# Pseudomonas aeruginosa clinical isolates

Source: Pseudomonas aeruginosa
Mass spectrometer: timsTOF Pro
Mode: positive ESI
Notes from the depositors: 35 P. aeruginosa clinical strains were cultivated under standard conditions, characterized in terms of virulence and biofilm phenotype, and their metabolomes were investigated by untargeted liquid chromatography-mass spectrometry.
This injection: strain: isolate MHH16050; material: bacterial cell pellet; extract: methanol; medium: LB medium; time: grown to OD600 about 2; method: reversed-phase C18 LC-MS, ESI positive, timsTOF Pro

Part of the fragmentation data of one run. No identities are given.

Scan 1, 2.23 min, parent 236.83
146.12|100
128.23|21
74.65|13
110.39|7
147.12|7
91.53|5
118.32|4
129.22|3

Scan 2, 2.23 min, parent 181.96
136.20|100
91.53|75
123.26|74
119.30|47
107.39|21
95.49|20
77.64|19
147.10|18
65.74|13
165.01|10

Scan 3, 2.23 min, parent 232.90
86.62|100
110.39|16
70.73|12
87.61|11
93.50|10
56.83|7
84.58|7
120.31|5
83.61|5
72.72|4

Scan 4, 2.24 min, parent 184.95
70.73|100
139.19|19
184.96|14
60.79|13
157.09|11
81.63|4
71.72|4
117.32|4
96.49|3
122.21|3

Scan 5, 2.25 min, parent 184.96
70.73|100
184.96|13
60.79|10
157.10|8
137.19|6
139.20|6
184.93|5
154.09|4
61.75|3
98.48|3

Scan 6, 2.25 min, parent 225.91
208.92|100
70.73|70
84.62|36
125.28|26
225.91|13
209.92|11
154.09|11
181.01|10
110.39|10
126.25|10

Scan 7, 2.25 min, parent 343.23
70.73|100
243.87|84
194.90|56
147.13|45
125.28|42
72.73|29
132.26|25
84.58|21
211.88|18
130.22|18

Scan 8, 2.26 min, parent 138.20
121.30|100
77.64|27
93.53|22
91.53|16
103.43|14
105.41|13
122.29|10
51.85|5
65.74|3

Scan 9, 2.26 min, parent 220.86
130.23|100
158.05|77
132.20|72
174.99|31
157.07|19
104.42|17
102.44|12
105.41|11
103.43|10
133.18|9

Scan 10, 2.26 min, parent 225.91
208.92|100
70.73|76
125.27|49
86.62|17
84.62|15
153.09|12
181.01|11
126.27|10
55.85|10
209.91|10

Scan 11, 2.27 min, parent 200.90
84.58|100
90.54|24
155.09|18
85.58|8
155.05|7
110.38|5

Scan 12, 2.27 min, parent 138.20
121.30|100
77.64|30
93.53|23
91.53|21
103.43|21
105.40|9
122.29|8
51.85|6
65.74|6
94.49|3
